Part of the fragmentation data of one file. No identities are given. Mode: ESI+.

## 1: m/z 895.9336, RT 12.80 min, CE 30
peaks = [
    (110.0716, 0.22),
    (166.0613, 0.31),
    (223.1556, 0.22),
    (234.1239, 0.26),
    (251.1504, 1.00),
    (267.1089, 0.13),
    (362.1825, 0.09),
    (380.1929, 0.67),
    (381.1963, 0.08),
    (493.2765, 0.10)
]

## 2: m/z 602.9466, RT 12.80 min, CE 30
peaks = [
    (86.0967, 0.55),
    (110.0715, 0.44),
    (166.0612, 0.49),
    (223.1555, 0.35),
    (234.1238, 0.37),
    (251.1503, 1.00),
    (252.1540, 0.12),
    (380.1928, 0.14),
    (565.2520, 0.19),
    (565.5862, 0.17)
]

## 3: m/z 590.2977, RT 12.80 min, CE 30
peaks = [
    (70.0655, 0.16),
    (74.0240, 0.18),
    (86.0967, 0.15),
    (102.0553, 0.19),
    (166.0536, 1.00),
    (213.0872, 0.24),
    (251.1505, 0.46),
    (259.0751, 0.13),
    (277.0855, 0.37),
    (380.1930, 0.18)
]

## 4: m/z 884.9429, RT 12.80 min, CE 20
peaks = [
    (166.0533, 0.14),
    (234.1239, 0.09),
    (251.1505, 0.59),
    (277.0855, 0.13),
    (295.0960, 0.20),
    (380.1929, 0.28),
    (481.1600, 0.16),
    (493.2769, 0.10),
    (691.2965, 0.23),
    (884.9425, 1.00)
]

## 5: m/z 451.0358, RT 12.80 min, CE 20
peaks = [
    (70.0652, 1.00),
    (86.0965, 0.26),
    (251.1502, 0.08),
    (324.6660, 0.07),
    (383.2203, 0.10),
    (389.1874, 0.08),
    (391.8607, 0.06),
    (442.2604, 0.13),
    (442.7614, 0.05),
    (446.7003, 0.06)
]

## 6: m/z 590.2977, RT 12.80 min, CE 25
peaks = [
    (74.0241, 0.09),
    (75.0267, 0.08),
    (102.0553, 0.12),
    (166.0536, 1.00),
    (213.0873, 0.10),
    (251.1505, 0.27),
    (259.0752, 0.09),
    (277.0856, 0.36),
    (295.0961, 0.16),
    (380.1930, 0.10)
]

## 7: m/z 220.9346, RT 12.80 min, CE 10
peaks = [
    (89.0594, 0.08),
    (90.9763, 1.00),
    (133.0856, 0.11),
    (137.9872, 0.28),
    (139.0176, 0.14),
    (157.0282, 0.31),
    (175.0273, 0.10),
    (198.0007, 0.43),
    (198.0433, 0.08),
    (220.9344, 0.13)
]

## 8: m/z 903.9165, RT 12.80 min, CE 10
peaks = [
    (903.9158, 1.00)
]

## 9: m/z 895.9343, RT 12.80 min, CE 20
peaks = [
    (251.1504, 0.08),
    (380.1931, 0.07),
    (493.2769, 0.02),
    (713.2784, 0.02),
    (770.8620, 0.02),
    (800.3085, 0.02),
    (863.9339, 0.08),
    (864.4346, 0.05),
    (886.9277, 0.02),
    (895.9329, 1.00)
]

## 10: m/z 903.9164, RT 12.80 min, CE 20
peaks = [
    (80.9480, 0.01),
    (380.1925, 0.01),
    (821.3948, 0.02),
    (821.8951, 0.02),
    (871.9161, 0.07),
    (872.4183, 0.05),
    (872.9202, 0.02),
    (894.9117, 0.03),
    (895.4117, 0.02),
    (903.9158, 1.00)
]

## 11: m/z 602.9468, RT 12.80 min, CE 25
peaks = [
    (86.0968, 0.37),
    (110.0715, 0.13),
    (166.0612, 0.32),
    (223.1555, 0.23),
    (234.1239, 0.30),
    (251.1504, 1.00),
    (380.1931, 0.12),
    (565.2519, 0.26),
    (565.5862, 0.23),
    (602.9463, 0.83)
]

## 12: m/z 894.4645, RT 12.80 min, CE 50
peaks = [
    (70.0656, 0.14),
    (84.0812, 0.29),
    (86.0968, 0.20),
    (110.0717, 1.00),
    (129.1026, 0.32),
    (136.0760, 0.10),
    (141.1025, 0.10),
    (169.0974, 0.14),
    (209.1035, 0.07),
    (412.1620, 0.06)
]

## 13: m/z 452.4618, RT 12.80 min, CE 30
peaks = [
    (84.0447, 0.31),
    (86.0967, 1.00),
    (101.0712, 0.12),
    (102.0552, 0.20),
    (110.0715, 0.60),
    (166.0612, 0.16),
    (234.1237, 0.13),
    (251.1503, 0.26),
    (267.1088, 0.13),
    (380.1926, 0.18)
]

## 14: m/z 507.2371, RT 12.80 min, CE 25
peaks = [
    (70.0641, 0.54),
    (110.0703, 0.06),
    (127.0857, 1.00),
    (128.0889, 0.06),
    (155.0806, 0.40),
    (213.0862, 0.22),
    (263.1384, 0.47),
    (264.1419, 0.06),
    (312.1548, 0.13),
    (488.2292, 0.03)
]

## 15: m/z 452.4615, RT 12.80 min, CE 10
peaks = [
    (62.0601, 0.03),
    (178.2277, 0.01),
    (229.0082, 0.02),
    (251.1497, 0.02),
    (391.2840, 0.02),
    (435.2944, 0.04),
    (452.4615, 1.00)
]

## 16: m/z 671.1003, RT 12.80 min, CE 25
peaks = [
    (86.0968, 1.00),
    (110.0717, 0.21),
    (129.1025, 0.44),
    (132.1021, 0.76),
    (201.1235, 0.20),
    (247.1291, 0.86),
    (265.1186, 0.24),
    (430.1717, 0.16),
    (666.8481, 0.19),
    (671.0992, 0.13)
]

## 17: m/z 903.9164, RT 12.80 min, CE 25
peaks = [
    (251.1504, 0.18),
    (380.1931, 0.14),
    (821.3930, 0.14),
    (821.8945, 0.11),
    (871.9171, 0.35),
    (872.4177, 0.30),
    (872.9216, 0.09),
    (894.9114, 0.10),
    (895.4105, 0.10),
    (903.9157, 1.00)
]

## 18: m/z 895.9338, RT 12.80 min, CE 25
peaks = [
    (166.0614, 0.21),
    (223.1558, 0.16),
    (234.1239, 0.21),
    (251.1505, 1.00),
    (380.1930, 0.68),
    (493.2769, 0.16),
    (621.3356, 0.10),
    (863.9334, 0.14),
    (864.4357, 0.13),
    (895.9330, 0.47)
]

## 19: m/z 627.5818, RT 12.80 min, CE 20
peaks = [
    (239.1502, 0.06),
    (240.1341, 0.07),
    (324.6671, 0.05),
    (619.5728, 0.02),
    (623.0802, 0.30),
    (623.3269, 0.81),
    (623.5768, 0.95),
    (623.8285, 0.60),
    (624.0759, 0.22),
    (627.5816, 1.00)
]

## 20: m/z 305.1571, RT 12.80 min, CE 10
peaks = [
    (175.0340, 0.01),
    (276.8962, 0.01),
    (281.8750, 0.01),
    (305.1569, 1.00)
]

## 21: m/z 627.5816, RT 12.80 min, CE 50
peaks = [
    (70.0652, 0.78),
    (84.0445, 0.38),
    (84.0809, 0.77),
    (86.0965, 0.45),
    (101.0711, 0.13),
    (110.0713, 0.56),
    (129.1023, 1.00),
    (183.1492, 0.19),
    (240.1343, 0.17),
    (251.1502, 0.14)
]

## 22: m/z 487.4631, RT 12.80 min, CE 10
peaks = [
    (342.1952, 0.02),
    (400.2096, 0.01),
    (483.8585, 0.02),
    (484.0607, 0.03),
    (484.2619, 0.02),
    (484.4572, 0.02),
    (487.4625, 1.00)
]

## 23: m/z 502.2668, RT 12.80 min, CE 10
peaks = [
    (498.6644, 0.04),
    (498.8631, 0.08),
    (499.0624, 0.11),
    (499.2605, 0.04),
    (499.4640, 0.04),
    (499.6643, 0.01),
    (502.2665, 1.00)
]

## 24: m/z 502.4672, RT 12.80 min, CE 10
peaks = [
    (498.6657, 0.03),
    (498.8622, 0.09),
    (499.0621, 0.08),
    (499.2641, 0.07),
    (499.4626, 0.05),
    (502.4667, 1.00)
]

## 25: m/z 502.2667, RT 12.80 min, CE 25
peaks = [
    (70.0652, 0.36),
    (86.0965, 0.57),
    (129.1023, 0.41),
    (324.6658, 0.48),
    (391.8608, 0.67),
    (392.1944, 0.39),
    (482.2197, 0.48),
    (498.8629, 0.84),
    (499.0628, 1.00),
    (499.2627, 0.58)
]

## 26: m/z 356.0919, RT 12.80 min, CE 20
peaks = [
    (72.0803, 0.07),
    (287.0700, 0.07),
    (289.0858, 0.05),
    (311.2943, 0.03),
    (315.0660, 0.28),
    (333.0758, 1.00),
    (333.8533, 0.04),
    (334.0793, 0.09),
    (351.0863, 0.30),
    (352.0901, 0.03)
]

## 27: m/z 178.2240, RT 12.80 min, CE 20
peaks = [
    (55.9345, 0.11),
    (72.9611, 0.08),
    (88.0216, 0.18),
    (90.9716, 0.22),
    (114.9716, 1.00),
    (127.9798, 0.13),
    (131.9742, 0.07),
    (137.9875, 0.14),
    (145.9903, 0.13),
    (155.9748, 0.30)
]

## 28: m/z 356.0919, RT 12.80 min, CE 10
peaks = [
    (288.9219, 0.02),
    (315.0661, 0.07),
    (333.0757, 1.00),
    (333.8516, 0.03),
    (334.0792, 0.09),
    (351.0863, 0.42),
    (352.0897, 0.04),
    (356.0920, 0.06)
]

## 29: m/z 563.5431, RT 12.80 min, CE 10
peaks = [
    (563.5430, 0.90),
    (563.7935, 1.00)
]

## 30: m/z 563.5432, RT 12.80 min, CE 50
peaks = [
    (70.0651, 1.00),
    (84.0444, 0.32),
    (84.0808, 0.66),
    (86.0964, 0.65),
    (110.0713, 0.84),
    (129.1022, 0.70),
    (166.0611, 0.16),
    (183.1492, 0.20),
    (251.1502, 0.32),
    (380.1930, 0.17)
]

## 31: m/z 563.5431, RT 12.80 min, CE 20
peaks = [
    (86.0964, 0.03),
    (129.1018, 0.03),
    (166.0608, 0.02),
    (234.1232, 0.03),
    (251.1499, 0.11),
    (324.6656, 0.03),
    (535.2717, 0.06),
    (535.5228, 0.06),
    (535.7731, 0.03),
    (563.5430, 1.00)
]

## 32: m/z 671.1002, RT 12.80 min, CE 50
peaks = [
    (70.0653, 0.21),
    (84.0446, 0.13),
    (84.0810, 0.41),
    (86.0966, 0.65),
    (110.0714, 1.00),
    (129.1023, 0.42),
    (132.1020, 0.14),
    (136.0758, 0.12),
    (141.1023, 0.12),
    (169.0972, 0.14)
]

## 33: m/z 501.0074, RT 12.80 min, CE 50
peaks = [
    (70.0647, 1.00),
    (84.0440, 0.43),
    (84.0803, 0.30),
    (86.0960, 0.60),
    (101.0705, 0.13),
    (102.0545, 0.15),
    (129.1018, 0.39),
    (183.1488, 0.12),
    (197.1282, 0.17),
    (215.1387, 0.10)
]

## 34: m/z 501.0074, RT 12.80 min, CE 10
peaks = [
    (391.8607, 0.23),
    (392.1950, 0.13),
    (405.7212, 0.15),
    (406.2231, 0.06),
    (482.2192, 0.03),
    (496.5048, 0.36),
    (496.7554, 0.37),
    (497.0058, 0.23),
    (497.2564, 0.09),
    (501.0072, 1.00)
]

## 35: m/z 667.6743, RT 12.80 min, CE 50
peaks = [
    (70.0644, 1.00),
    (84.0436, 0.81),
    (84.0800, 0.70),
    (86.0957, 0.78),
    (101.0702, 0.41),
    (102.0542, 0.21),
    (129.1015, 0.87),
    (183.1485, 0.21),
    (197.1279, 0.25),
    (215.1384, 0.33)
]

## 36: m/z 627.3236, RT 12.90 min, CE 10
peaks = [
    (627.3232, 0.79),
    (627.5741, 1.00)
]

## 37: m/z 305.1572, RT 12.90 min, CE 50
peaks = [
    (55.9332, 0.12),
    (56.9637, 0.29),
    (84.9587, 1.00),
    (102.9693, 0.20),
    (111.8683, 0.12),
    (163.8846, 0.38),
    (180.8876, 0.15),
    (181.8952, 0.16),
    (226.8932, 0.11),
    (305.1570, 0.75)
]

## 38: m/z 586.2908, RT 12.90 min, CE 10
peaks = [
    (501.2372, 0.12),
    (501.7390, 0.05),
    (586.2903, 1.00)
]

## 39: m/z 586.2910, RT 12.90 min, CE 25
peaks = [
    (70.0635, 0.11),
    (143.1164, 0.07),
    (155.0800, 0.09),
    (424.2002, 0.41),
    (424.7016, 0.16),
    (439.1926, 0.06),
    (456.7140, 0.04),
    (501.2375, 1.00),
    (501.7391, 0.48),
    (502.2401, 0.09)
]

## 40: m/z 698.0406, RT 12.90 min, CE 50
peaks = [
    (70.0636, 0.51),
    (84.0429, 0.36),
    (84.0793, 0.34),
    (86.0950, 0.33),
    (101.0695, 0.17),
    (126.0535, 0.28),
    (129.1008, 0.99),
    (136.0743, 1.00),
    (138.0536, 0.27),
    (144.0641, 0.24)
]

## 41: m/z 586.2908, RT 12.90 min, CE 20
peaks = [
    (70.0638, 0.04),
    (143.1167, 0.04),
    (155.0803, 0.04),
    (171.1116, 0.03),
    (325.1860, 0.03),
    (424.2003, 0.09),
    (501.2374, 1.00),
    (501.7389, 0.45),
    (502.2400, 0.08),
    (586.2903, 0.08)
]

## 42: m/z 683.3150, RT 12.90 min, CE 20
peaks = [
    (70.0639, 0.06),
    (213.0860, 0.27),
    (263.1381, 0.82),
    (264.1416, 0.08),
    (312.1545, 0.33),
    (527.7410, 0.06),
    (552.2490, 0.04),
    (577.2747, 0.18),
    (577.7765, 0.10),
    (683.3144, 1.00)
]

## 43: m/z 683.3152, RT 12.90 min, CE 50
peaks = [
    (70.0639, 1.00),
    (72.0795, 0.05),
    (110.0701, 0.52),
    (185.0910, 0.22),
    (209.1023, 0.06),
    (213.0860, 0.26),
    (253.0922, 0.05),
    (263.1381, 0.09),
    (350.1451, 0.06),
    (352.1242, 0.05)
]

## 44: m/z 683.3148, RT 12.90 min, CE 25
peaks = [
    (70.0638, 0.22),
    (110.0700, 0.07),
    (213.0859, 0.58),
    (263.1380, 1.00),
    (264.1414, 0.11),
    (312.1544, 0.30),
    (527.7405, 0.10),
    (577.2739, 0.13),
    (577.7761, 0.07),
    (683.3149, 0.19)
]

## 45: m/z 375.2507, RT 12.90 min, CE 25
peaks = [
    (72.0793, 0.01),
    (80.9466, 0.02),
    (146.9808, 0.02),
    (232.9276, 0.02),
    (245.9238, 0.02),
    (249.1091, 0.01),
    (251.1248, 0.02),
    (334.1587, 0.01),
    (335.1664, 0.01),
    (375.2505, 1.00)
]

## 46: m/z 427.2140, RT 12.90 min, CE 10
peaks = [
    (427.2138, 1.00)
]

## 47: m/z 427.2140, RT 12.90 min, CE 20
peaks = [
    (207.1122, 0.13),
    (208.1156, 0.01),
    (427.2138, 1.00)
]

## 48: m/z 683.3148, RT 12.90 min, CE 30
peaks = [
    (70.0639, 0.55),
    (72.0795, 0.04),
    (110.0701, 0.20),
    (185.0910, 0.11),
    (213.0860, 0.90),
    (214.0897, 0.06),
    (263.1381, 1.00),
    (264.1416, 0.11),
    (312.1545, 0.19),
    (527.7402, 0.06)
]

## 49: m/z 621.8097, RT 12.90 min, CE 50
peaks = [
    (70.0643, 1.00),
    (86.0956, 0.11),
    (110.0705, 0.49),
    (127.0858, 0.20),
    (143.1171, 0.07),
    (155.0807, 0.19),
    (209.1026, 0.07),
    (213.0863, 0.15),
    (310.1392, 0.09),
    (350.1450, 0.08)
]

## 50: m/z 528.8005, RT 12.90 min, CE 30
peaks = [
    (70.0655, 0.68),
    (86.0967, 0.19),
    (101.0712, 0.21),
    (197.1287, 0.21),
    (215.1393, 0.44),
    (225.1236, 0.11),
    (229.1549, 1.00),
    (230.1585, 0.10),
    (316.1869, 0.08),
    (353.1821, 0.12)
]

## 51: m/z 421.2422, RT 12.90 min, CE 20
peaks = [
    (70.0650, 0.01),
    (110.0711, 0.01),
    (263.1388, 0.01),
    (352.1253, 0.01),
    (375.2366, 0.05),
    (376.2402, 0.01),
    (393.2471, 0.01),
    (394.2308, 0.03),
    (421.2420, 1.00)
]

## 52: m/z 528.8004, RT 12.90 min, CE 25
peaks = [
    (70.0654, 0.38),
    (101.0712, 0.12),
    (197.1286, 0.11),
    (215.1392, 0.28),
    (225.1235, 0.09),
    (229.1548, 1.00),
    (230.1585, 0.10),
    (243.1341, 0.08),
    (316.1868, 0.09),
    (353.1820, 0.09)
]

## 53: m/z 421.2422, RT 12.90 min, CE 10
peaks = [
    (421.1844, 0.03),
    (421.2421, 1.00),
    (421.7009, 0.04)
]

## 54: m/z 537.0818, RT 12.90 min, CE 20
peaks = [
    (86.0966, 1.00),
    (132.1020, 0.51),
    (247.1289, 0.36),
    (507.2605, 0.18),
    (507.4608, 0.19),
    (507.6617, 0.18),
    (533.4797, 0.33),
    (533.6800, 0.50),
    (533.8805, 0.37),
    (534.0808, 0.19)
]

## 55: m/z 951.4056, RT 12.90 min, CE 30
peaks = [
    (86.0971, 0.19),
    (120.0813, 1.00),
    (201.0875, 0.22),
    (233.1653, 0.24),
    (261.1602, 0.19),
    (284.0880, 0.29),
    (302.0984, 0.29),
    (370.1609, 0.16),
    (403.1613, 0.21),
    (431.1570, 0.13)
]

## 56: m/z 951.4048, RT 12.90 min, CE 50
peaks = [
    (84.0447, 0.19),
    (86.0967, 0.21),
    (88.0395, 0.27),
    (102.0552, 0.11),
    (120.0810, 1.00),
    (141.0660, 0.07),
    (169.0609, 0.18),
    (173.0922, 0.06),
    (235.1080, 0.07),
    (284.0878, 0.07)
]

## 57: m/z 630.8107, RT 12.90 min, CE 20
peaks = [
    (102.0553, 0.34),
    (150.0585, 0.83),
    (261.0905, 1.00),
    (264.2687, 0.29),
    (279.1009, 0.79),
    (316.1141, 0.32),
    (569.2919, 0.32),
    (621.8054, 0.55),
    (622.3060, 0.30),
    (630.8108, 0.48)
]

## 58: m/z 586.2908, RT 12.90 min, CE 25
peaks = [
    (70.0655, 0.74),
    (143.1181, 0.37),
    (155.0817, 0.50),
    (424.2007, 0.54),
    (424.7021, 0.19),
    (439.1934, 0.31),
    (464.2144, 0.18),
    (501.2378, 1.00),
    (501.7390, 0.46),
    (538.2617, 0.17)
]

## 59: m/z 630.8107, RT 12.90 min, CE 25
peaks = [
    (102.0553, 0.51),
    (104.0531, 0.19),
    (150.0586, 0.65),
    (187.0715, 0.35),
    (261.0905, 1.00),
    (264.2687, 0.41),
    (279.1011, 0.34),
    (316.1139, 0.22),
    (569.2921, 0.17),
    (612.6074, 0.29)
]

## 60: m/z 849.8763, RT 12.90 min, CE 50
peaks = [
    (70.0657, 0.44),
    (72.0814, 0.60),
    (99.0559, 0.30),
    (120.0813, 1.00),
    (122.0606, 0.68),
    (129.1027, 0.32),
    (152.0710, 0.77),
    (175.1194, 0.42),
    (237.0874, 0.54),
    (267.0979, 0.32)
]

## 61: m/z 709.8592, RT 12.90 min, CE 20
peaks = [
    (274.0901, 0.85),
    (292.1006, 0.28),
    (596.5711, 0.71),
    (596.8216, 1.00),
    (597.0726, 0.58),
    (597.3227, 0.28),
    (637.0843, 0.75),
    (637.3349, 0.98),
    (637.5855, 0.68),
    (637.8363, 0.32)
]

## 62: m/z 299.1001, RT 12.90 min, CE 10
peaks = [
    (152.0317, 0.01),
    (245.2261, 0.01),
    (263.2373, 0.01),
    (276.8973, 0.01),
    (276.9547, 0.01),
    (280.2353, 0.01),
    (281.2475, 0.01),
    (283.1753, 0.07),
    (294.9642, 0.01),
    (299.1001, 1.00)
]

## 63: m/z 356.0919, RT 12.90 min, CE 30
peaks = [
    (72.0795, 0.27),
    (90.9754, 0.13),
    (222.0432, 0.32),
    (240.0538, 0.21),
    (287.0701, 0.20),
    (289.0858, 0.14),
    (311.2943, 0.14),
    (315.0652, 0.84),
    (333.0757, 1.00),
    (333.8518, 0.13)
]

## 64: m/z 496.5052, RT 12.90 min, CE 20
peaks = [
    (60.0444, 0.16),
    (70.0652, 0.30),
    (86.0966, 0.30),
    (197.1286, 0.16),
    (353.1818, 0.15),
    (391.8607, 1.00),
    (392.1952, 0.56),
    (405.7215, 0.28),
    (406.2225, 0.13),
    (482.2201, 0.32)
]

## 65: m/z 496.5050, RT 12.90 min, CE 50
peaks = [
    (70.0652, 1.00),
    (84.0445, 0.35),
    (84.0808, 0.24),
    (86.0965, 0.56),
    (101.0710, 0.12),
    (104.1070, 0.22),
    (129.1022, 0.38),
    (183.1492, 0.12),
    (184.0733, 0.43),
    (197.1284, 0.18)
]

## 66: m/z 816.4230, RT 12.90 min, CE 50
peaks = [
    (70.0648, 1.00),
    (84.0440, 0.13),
    (86.0961, 0.12),
    (98.0597, 0.10),
    (102.0547, 0.09),
    (133.0603, 0.08),
    (167.0811, 0.07),
    (183.1488, 0.10),
    (185.0917, 0.07),
    (231.0971, 0.08)
]

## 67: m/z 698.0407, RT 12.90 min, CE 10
peaks = [
    (630.3455, 0.01),
    (698.0402, 1.00)
]

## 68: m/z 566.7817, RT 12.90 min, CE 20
peaks = [
    (102.0554, 0.20),
    (104.0531, 0.22),
    (150.0586, 1.00),
    (240.1343, 0.32),
    (261.0905, 0.45),
    (279.1010, 0.46),
    (316.1141, 0.18),
    (440.2502, 0.41),
    (458.2608, 0.34),
    (465.1644, 0.26)
]

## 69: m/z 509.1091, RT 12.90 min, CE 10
peaks = [
    (86.0966, 0.09),
    (132.1019, 0.09),
    (280.9830, 0.01),
    (487.5929, 0.01),
    (501.6089, 0.01),
    (501.9409, 0.01),
    (503.5965, 0.01),
    (506.6065, 0.05),
    (506.9421, 0.01),
    (509.1091, 1.00)
]

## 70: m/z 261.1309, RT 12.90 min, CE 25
peaks = [
    (70.0652, 0.01),
    (191.0854, 0.01),
    (216.0933, 0.01),
    (231.1167, 0.02),
    (237.9083, 0.02),
    (255.9186, 0.01),
    (261.1308, 1.00)
]

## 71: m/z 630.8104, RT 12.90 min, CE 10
peaks = [
    (217.1182, 0.02),
    (279.1018, 0.02),
    (621.8027, 0.03),
    (622.3035, 0.01),
    (630.8109, 1.00)
]

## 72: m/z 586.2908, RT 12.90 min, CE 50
peaks = [
    (70.0642, 1.00),
    (86.0955, 0.11),
    (110.0704, 0.34),
    (127.0857, 0.16),
    (143.1170, 0.07),
    (155.0807, 0.17),
    (213.0862, 0.13),
    (227.1131, 0.17),
    (310.1391, 0.07),
    (439.1934, 0.07)
]

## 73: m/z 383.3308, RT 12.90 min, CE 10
peaks = [
    (254.1610, 0.01),
    (360.2488, 0.01),
    (361.0119, 0.01),
    (379.0223, 0.01),
    (383.3307, 1.00)
]

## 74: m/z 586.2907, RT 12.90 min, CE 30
peaks = [
    (70.0639, 0.90),
    (110.0701, 0.15),
    (127.0855, 0.14),
    (143.1168, 0.26),
    (155.0805, 0.51),
    (424.2003, 1.00),
    (424.7018, 0.38),
    (439.1931, 0.28),
    (501.2375, 0.39),
    (501.7395, 0.17)
]

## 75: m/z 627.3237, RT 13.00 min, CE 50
peaks = [
    (70.0654, 0.88),
    (84.0446, 0.28),
    (84.0810, 0.85),
    (86.0967, 0.51),
    (102.0552, 0.13),
    (110.0715, 0.61),
    (129.1024, 1.00),
    (183.1493, 0.20),
    (240.1343, 0.19),
    (246.1562, 0.13)
]

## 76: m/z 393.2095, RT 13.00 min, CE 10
peaks = [
    (324.8926, 0.01),
    (393.2092, 1.00)
]

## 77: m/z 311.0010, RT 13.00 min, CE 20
peaks = [
    (164.9856, 0.53),
    (182.9962, 1.00),
    (185.0118, 0.12),
    (201.0068, 0.11),
    (206.0122, 0.17),
    (208.0278, 0.08),
    (246.9580, 0.13),
    (264.9688, 0.76),
    (282.9794, 0.14),
    (288.9285, 0.10)
]

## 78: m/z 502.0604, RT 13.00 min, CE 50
peaks = [
    (70.0653, 1.00),
    (84.0446, 0.39),
    (84.0810, 0.63),
    (86.0966, 0.57),
    (102.0551, 0.23),
    (110.0714, 0.42),
    (129.1023, 0.54),
    (183.1492, 0.10),
    (240.1341, 0.10),
    (246.1561, 0.09)
]

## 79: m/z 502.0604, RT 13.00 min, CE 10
peaks = [
    (502.0602, 0.76),
    (502.2607, 1.00),
    (502.4612, 0.73),
    (502.4988, 0.02)
]

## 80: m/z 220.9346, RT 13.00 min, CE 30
peaks = [
    (56.9644, 0.48),
    (84.9594, 0.44),
    (90.9763, 0.91),
    (97.9910, 0.20),
    (114.9713, 0.77),
    (116.0017, 0.42),
    (134.0123, 0.70),
    (174.9848, 1.00),
    (175.0277, 0.41),
    (198.0008, 0.46)
]

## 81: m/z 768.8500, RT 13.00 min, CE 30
peaks = [
    (145.0608, 0.31),
    (159.0765, 0.31),
    (175.1189, 0.36),
    (187.0713, 1.00),
    (274.1033, 0.52),
    (313.1142, 0.32),
    (445.2516, 0.95),
    (574.2943, 0.56),
    (645.3313, 0.99),
    (758.4149, 0.39)
]

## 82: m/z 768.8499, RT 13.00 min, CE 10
peaks = [
    (175.1189, 0.01),
    (445.2517, 0.01),
    (645.3322, 0.01),
    (768.8491, 1.00)
]

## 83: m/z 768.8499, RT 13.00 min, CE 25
peaks = [
    (175.1189, 0.26),
    (187.0713, 0.59),
    (274.1033, 0.52),
    (313.1142, 0.30),
    (445.2516, 0.90),
    (460.1671, 0.31),
    (574.2942, 0.58),
    (645.3312, 1.00),
    (646.3341, 0.26),
    (758.4150, 0.37)
]

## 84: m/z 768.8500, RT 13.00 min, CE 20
peaks = [
    (175.1189, 0.28),
    (187.0713, 0.22),
    (274.1033, 0.30),
    (445.2515, 0.80),
    (460.1671, 0.47),
    (574.2941, 0.53),
    (645.3311, 0.78),
    (675.8173, 0.26),
    (758.4149, 0.27),
    (768.8492, 1.00)
]

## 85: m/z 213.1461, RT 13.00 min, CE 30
peaks = [
    (84.9593, 0.70),
    (90.9028, 0.19),
    (90.9473, 0.16),
    (102.9699, 0.22),
    (131.9295, 0.29),
    (131.9740, 0.25),
    (149.9402, 1.00),
    (149.9608, 0.15),
    (149.9846, 0.17),
    (213.1466, 0.22)
]

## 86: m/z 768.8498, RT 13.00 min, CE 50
peaks = [
    (70.0651, 0.32),
    (72.0808, 0.51),
    (86.0964, 0.28),
    (102.0549, 0.42),
    (120.0807, 1.00),
    (141.0658, 0.46),
    (158.0923, 0.25),
    (159.0763, 0.34),
    (175.1188, 0.38),
    (187.0712, 0.55)
]

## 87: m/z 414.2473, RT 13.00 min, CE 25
peaks = [
    (89.0597, 0.12),
    (154.0862, 0.23),
    (171.1127, 1.00),
    (172.0968, 0.60),
    (184.1205, 0.75),
    (189.1234, 0.29),
    (269.1730, 0.31),
    (332.7047, 0.22),
    (341.2182, 0.14),
    (341.7099, 0.28)
]

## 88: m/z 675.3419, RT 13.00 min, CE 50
peaks = [
    (70.0655, 0.85),
    (84.0447, 0.23),
    (84.0812, 0.61),
    (86.0968, 0.56),
    (110.0716, 1.00),
    (129.1025, 0.63),
    (166.0614, 0.27),
    (234.1239, 0.20),
    (251.1504, 0.46),
    (380.1929, 0.24)
]

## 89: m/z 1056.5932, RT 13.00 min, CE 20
peaks = [
    (371.1928, 0.15),
    (500.2351, 0.24),
    (557.3650, 0.16),
    (628.3302, 0.26),
    (723.4038, 0.19),
    (741.4135, 0.67),
    (810.4352, 0.21),
    (828.4456, 1.00),
    (829.4485, 0.15),
    (1056.5924, 0.74)
]

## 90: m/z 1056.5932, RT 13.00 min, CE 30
peaks = [
    (84.0812, 0.41),
    (101.0714, 1.00),
    (129.1026, 0.99),
    (225.1236, 0.36),
    (240.1345, 0.62),
    (241.0822, 0.28),
    (258.1087, 0.77),
    (353.1821, 0.87),
    (371.1927, 0.55),
    (723.4027, 0.38)
]

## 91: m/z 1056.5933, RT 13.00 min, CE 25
peaks = [
    (101.0714, 0.50),
    (129.1026, 0.53),
    (240.1346, 0.41),
    (258.1088, 0.69),
    (353.1821, 0.78),
    (371.1927, 0.64),
    (500.2351, 0.64),
    (723.4028, 0.61),
    (741.4138, 0.90),
    (828.4455, 1.00)
]

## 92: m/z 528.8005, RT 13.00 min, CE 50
peaks = [
    (70.0654, 1.00),
    (84.0447, 0.33),
    (84.0811, 0.23),
    (86.0967, 0.49),
    (101.0712, 0.25),
    (102.0552, 0.11),
    (129.1025, 0.34),
    (197.1287, 0.19),
    (215.1392, 0.19),
    (229.1548, 0.22)
]

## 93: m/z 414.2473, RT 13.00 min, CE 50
peaks = [
    (153.1022, 0.17),
    (154.0862, 1.00),
    (155.0896, 0.07),
    (171.1128, 0.30),
    (172.0968, 0.24),
    (175.1153, 0.04),
    (184.1206, 0.48),
    (196.1445, 0.15),
    (197.1286, 0.07),
    (214.1550, 0.06)
]

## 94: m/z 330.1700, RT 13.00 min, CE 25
peaks = [
    (82.0652, 0.06),
    (182.1177, 0.96),
    (183.1212, 0.09),
    (237.9085, 0.16),
    (247.8927, 0.05),
    (255.9193, 0.03),
    (265.9033, 0.31),
    (266.8738, 0.03),
    (283.9144, 0.03),
    (330.1703, 1.00)
]

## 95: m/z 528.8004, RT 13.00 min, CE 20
peaks = [
    (70.0654, 0.18),
    (215.1391, 0.14),
    (225.1235, 0.06),
    (229.1548, 1.00),
    (230.1584, 0.10),
    (243.1341, 0.10),
    (316.1868, 0.10),
    (353.1820, 0.08),
    (407.7371, 0.07),
    (528.8003, 0.07)
]

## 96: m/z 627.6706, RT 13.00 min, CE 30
peaks = [
    (86.0967, 1.00),
    (102.0552, 0.19),
    (129.1024, 0.46),
    (132.1021, 0.51),
    (221.1035, 0.28),
    (247.1290, 0.45),
    (249.0984, 0.81),
    (267.1089, 0.77),
    (362.1824, 0.18),
    (380.1930, 0.26)
]

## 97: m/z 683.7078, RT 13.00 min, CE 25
peaks = [
    (86.0967, 0.17),
    (101.0713, 0.15),
    (129.1025, 0.86),
    (215.1392, 0.40),
    (240.1344, 0.17),
    (260.1970, 0.19),
    (677.7039, 0.22),
    (678.0374, 0.25),
    (678.3710, 0.17),
    (683.7073, 1.00)
]

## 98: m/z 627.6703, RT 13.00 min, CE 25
peaks = [
    (86.0967, 0.82),
    (129.1025, 0.47),
    (132.1021, 0.57),
    (221.1035, 0.23),
    (247.1289, 0.78),
    (249.0983, 0.85),
    (267.1089, 1.00),
    (362.1821, 0.25),
    (380.1928, 0.32),
    (627.6701, 0.18)
]

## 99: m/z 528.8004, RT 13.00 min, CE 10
peaks = [
    (229.1548, 0.13),
    (230.1584, 0.01),
    (243.1340, 0.01),
    (316.1867, 0.02),
    (407.7369, 0.01),
    (510.7892, 0.01),
    (519.7952, 0.08),
    (520.2965, 0.04),
    (520.7976, 0.01),
    (528.8003, 1.00)
]

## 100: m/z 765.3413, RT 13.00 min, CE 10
peaks = [
    (319.1247, 0.03),
    (390.1618, 0.04),
    (447.2238, 0.03),
    (503.2458, 0.01),
    (576.2659, 0.08),
    (577.2694, 0.01),
    (633.2876, 0.04),
    (690.3092, 0.04),
    (747.3305, 0.01),
    (765.3405, 1.00)
]

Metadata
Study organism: Homo sapiens
Data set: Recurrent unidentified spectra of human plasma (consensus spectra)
